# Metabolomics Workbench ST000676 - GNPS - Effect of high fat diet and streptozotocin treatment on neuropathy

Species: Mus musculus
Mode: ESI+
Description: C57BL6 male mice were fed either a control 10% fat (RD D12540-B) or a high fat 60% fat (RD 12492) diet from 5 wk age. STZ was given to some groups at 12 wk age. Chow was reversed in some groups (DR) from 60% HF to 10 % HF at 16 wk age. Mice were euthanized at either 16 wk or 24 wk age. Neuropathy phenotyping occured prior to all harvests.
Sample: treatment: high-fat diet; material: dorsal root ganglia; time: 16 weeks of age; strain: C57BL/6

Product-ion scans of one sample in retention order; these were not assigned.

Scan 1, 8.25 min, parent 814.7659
No. ProductMz RA
1 184.0732 246
2 185.0774 33
3 264.2693 45
4 265.2747 29
5 424.4867 999
6 616.6115 26
7 633.6400 24
8 634.6367 160
9 652.6548 66
10 673.6196 43
11 796.6894 331

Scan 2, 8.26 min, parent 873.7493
No. ProductMz RA
1 184.0729 106
2 688.6346 99
3 815.7009 999

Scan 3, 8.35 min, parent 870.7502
No. ProductMz RA
1 59.0630 88
2 184.0731 874
3 264.2683 102
4 614.6195 121
5 632.6340 420
6 650.6457 62
7 794.6877 999
8 812.7007 300
9 867.9342 70

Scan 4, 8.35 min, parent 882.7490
No. ProductMz RA
1 71.0629 119
2 162.9547 75
3 184.0727 190
4 264.2688 64
5 264.2790 32
6 604.5273 32
7 632.6135 91
8 632.6449 317
9 650.6354 309
10 699.5507 52
11 699.5824 35
12 794.6913 999
13 794.7500 92
14 812.6602 56
15 812.6995 440
16 812.7308 91
17 812.7610 56
18 823.5613 747
19 823.5977 122
20 870.6631 39
21 870.6952 179
22 870.7124 39

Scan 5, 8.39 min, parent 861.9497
No. ProductMz RA
1 354.4091 999
2 508.5461 24
3 662.6027 25
4 676.6294 138
5 826.7031 96
6 844.7136 59
7 861.9489 376

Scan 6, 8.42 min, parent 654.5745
No. ProductMz RA
1 239.2389 12
2 264.2660 16
3 265.2594 15
4 282.2789 17
5 300.2894 16
6 354.4062 18
7 355.2834 136
8 381.2989 346
9 383.3160 154
10 395.3533 8
11 409.3322 89
12 521.4561 7
13 525.1965 8
14 549.4849 288
15 577.5233 92
16 581.2395 41
17 618.6163 30
18 619.5995 19
19 636.6290 209
20 637.3023 126
21 637.5316 13
22 654.5657 999

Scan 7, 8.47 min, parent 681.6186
No. ProductMz RA
1 59.0638 52
2 381.3004 60
3 382.3024 55
4 383.3127 83
5 384.3199 118
6 407.3146 118
7 408.3194 148
8 409.3314 50
9 410.3307 53
10 440.2059 24
11 495.2629 67
12 496.2679 136
13 551.3203 34
14 552.3380 160
15 575.5056 23
16 576.5050 288
17 605.6027 23
18 608.3958 258
19 645.6497 25
20 663.6332 29
21 663.6608 41
22 664.4531 999

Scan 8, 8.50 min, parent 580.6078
No. ProductMz RA
1 59.0636 34
2 268.3008 177
3 284.2893 9
4 284.3015 9
5 286.3011 33
6 301.1425 315
7 302.1449 293
8 312.3254 40
9 340.3493 10
10 356.4213 10
11 517.4507 16
12 517.4746 8
13 522.5592 176
14 548.5612 12
15 562.5928 159
16 563.5524 36
17 563.5716 13
18 563.5969 8
19 580.6050 999

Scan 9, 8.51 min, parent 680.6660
No. ProductMz RA
1 263.2348 21
2 381.3003 24
3 383.3145 250
4 407.3160 335
5 439.2003 49
6 495.2653 194
7 551.3265 222
8 575.5033 300
9 607.3922 303
10 663.4521 999
11 680.6669 55

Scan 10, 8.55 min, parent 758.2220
No. ProductMz RA
1 147.0634 15
2 207.0330 18
3 221.0827 25
4 281.0497 145
5 326.9651 10
6 341.0172 54
7 355.0706 44
8 400.9734 8
9 415.0360 32
10 429.0875 82
11 474.9923 6
12 503.1029 109
13 755.7892 5
14 758.2183 999

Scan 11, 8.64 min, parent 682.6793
No. ProductMz RA
1 59.0620 26
2 409.3015 22
3 440.2094 42
4 441.2189 54
5 496.2671 101
6 497.2699 79
7 497.2954 56
8 552.3255 98
9 553.3415 128
10 576.5148 20
11 595.6218 36
12 608.3791 29
13 608.3994 24
14 609.3998 277
15 664.6606 200
16 665.4612 999
17 682.6729 458

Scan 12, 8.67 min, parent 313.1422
No. ProductMz RA
1 65.0390 36
2 91.0551 797
3 149.0221 999
4 205.0863 343
5 210.9376 32
6 212.0892 33
7 239.0733 104
8 253.2119 36

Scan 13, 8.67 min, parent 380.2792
No. ProductMz RA
1 60.0831 36
2 102.1285 999
3 149.0211 47
4 251.0394 31
5 279.1636 24
6 380.2795 221

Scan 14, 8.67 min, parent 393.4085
No. ProductMz RA
1 57.0727 8
2 71.0889 23
3 81.0710 9
4 83.0875 6
5 85.1016 7
6 95.0869 15
7 109.1096 7
8 113.1337 9
9 123.1223 8
10 149.0236 178
11 150.0274 138
12 151.0287 95
13 167.0354 18
14 168.0315 24
15 169.0372 9
16 280.1588 8
17 281.1627 25
18 287.9015 9
19 297.9102 7
20 375.4091 7
21 376.2560 15
22 393.4080 999

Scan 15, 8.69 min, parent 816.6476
No. ProductMz RA
1 184.0726 352
2 185.0751 42
3 538.5363 22
4 636.6442 44
5 654.6658 37
6 675.6273 999

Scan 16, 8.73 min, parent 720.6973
No. ProductMz RA
1 137.1373 33
2 184.0706 28
3 263.2383 41
4 419.3456 64
5 421.3264 647
6 423.3453 565
7 579.5145 115
8 579.5400 287
9 587.5328 42
10 601.5157 999
11 605.5524 498
12 662.6763 457
13 703.4795 69
14 703.5068 37
15 703.5801 78
16 703.6058 80
17 703.6357 46
18 720.7041 513

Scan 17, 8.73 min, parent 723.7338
No. ProductMz RA
1 59.0614 43
2 88.1121 32
3 453.2094 39
4 495.2737 95
5 496.2512 20
6 551.3052 22
7 551.3265 124
8 580.3597 85
9 607.3962 97
10 607.4174 90
11 622.6586 76
12 625.5112 69
13 663.4496 618
14 663.5169 24
15 665.6915 67
16 706.5029 999
17 706.5600 41

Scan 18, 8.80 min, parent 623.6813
No. ProductMz RA
1 88.1124 147
2 536.5751 999
3 623.6810 400

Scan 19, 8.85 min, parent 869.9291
No. ProductMz RA
1 184.0713 170
2 207.9938 30
3 543.3063 40
4 664.6277 44
5 685.5845 44
6 686.6038 103
7 686.6367 45
8 707.7187 56
9 728.6603 46
10 764.7032 999
11 810.6014 371
12 810.6497 131
13 811.5753 48
14 826.5753 110
15 844.6783 177
16 865.7095 100
17 866.6450 40
18 866.6785 75

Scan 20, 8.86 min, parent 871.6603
No. ProductMz RA
1 184.0722 999
2 185.0763 106
3 686.6146 107
4 690.6536 54
5 691.6735 115
6 766.7186 122
7 766.7429 74
8 853.7405 192
9 868.6597 54
10 869.6758 136

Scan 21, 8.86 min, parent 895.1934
No. ProductMz RA
1 146.9813 89
2 689.6470 255
3 690.6556 46
4 711.6235 824
5 712.6301 139
6 835.6157 999
7 836.6227 253
8 895.1931 430

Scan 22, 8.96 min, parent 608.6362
No. ProductMz RA
1 59.0621 22
2 88.1150 10
3 268.2992 97
4 282.2784 11
5 284.3005 16
6 286.3035 38
7 298.3295 11
8 340.3539 54
9 340.3884 6
10 496.2644 10
11 521.5434 16
12 548.5833 7
13 550.5927 217
14 590.6121 109
15 590.6405 47
16 591.5361 8
17 591.6014 49
18 608.6407 999

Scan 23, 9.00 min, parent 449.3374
No. ProductMz RA
1 59.0629 444
2 59.0848 13
3 449.3363 999

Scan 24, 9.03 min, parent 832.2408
No. ProductMz RA
1 147.0649 10
2 184.0715 16
3 221.0820 34
4 266.9954 10
5 281.0507 81
6 324.9897 13
7 341.0161 21
8 355.0700 195
9 400.9889 17
10 415.0455 11
11 429.0829 29
12 429.0967 10
13 489.0460 8
14 503.1097 36
15 577.1252 27
16 647.4326 17
17 647.5872 14
18 647.6140 8
19 689.6259 10
20 690.6506 137
21 691.6437 78
22 832.2379 999

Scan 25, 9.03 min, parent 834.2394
No. ProductMz RA
1 147.0685 11
2 184.0716 15
3 221.0830 18
4 223.0750 9
5 281.0470 51
6 282.0488 23
7 283.0527 19
8 355.0656 110
9 356.0707 57
10 357.0692 87
11 415.0406 9
12 429.0761 8
13 429.1030 14
14 430.0846 10
15 431.0882 11
16 504.1068 8
17 505.1187 10
18 579.1073 36
19 692.6633 8
20 692.6897 12
21 747.4816 50
22 834.2385 999

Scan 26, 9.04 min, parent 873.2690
No. ProductMz RA
1 125.0003 25
2 184.0732 999
3 185.0758 61
4 873.2693 51

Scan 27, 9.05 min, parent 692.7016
No. ProductMz RA
1 59.0640 25
2 265.2509 24
3 301.1393 243
4 302.1414 288
5 412.4337 30
6 413.2654 808
7 413.4575 90
8 414.2699 999
9 550.6329 21
10 577.5239 788
11 634.6274 37
12 634.6572 52
13 646.6775 30
14 647.6110 30
15 692.7088 651

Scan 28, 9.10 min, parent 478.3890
No. ProductMz RA
1 88.1126 921
2 478.3872 999

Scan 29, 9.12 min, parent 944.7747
No. ProductMz RA
1 184.0733 57
2 886.7234 999
3 944.7731 294

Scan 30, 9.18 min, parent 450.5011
No. ProductMz RA
1 59.0632 164
2 60.0651 28
3 60.0817 14
4 69.0723 6
5 71.0856 7
6 149.0248 12
7 200.2353 17
8 282.3184 28
9 284.3368 38
10 312.3662 10
11 338.3617 14
12 391.2856 8
13 414.1671 8
14 450.5038 999
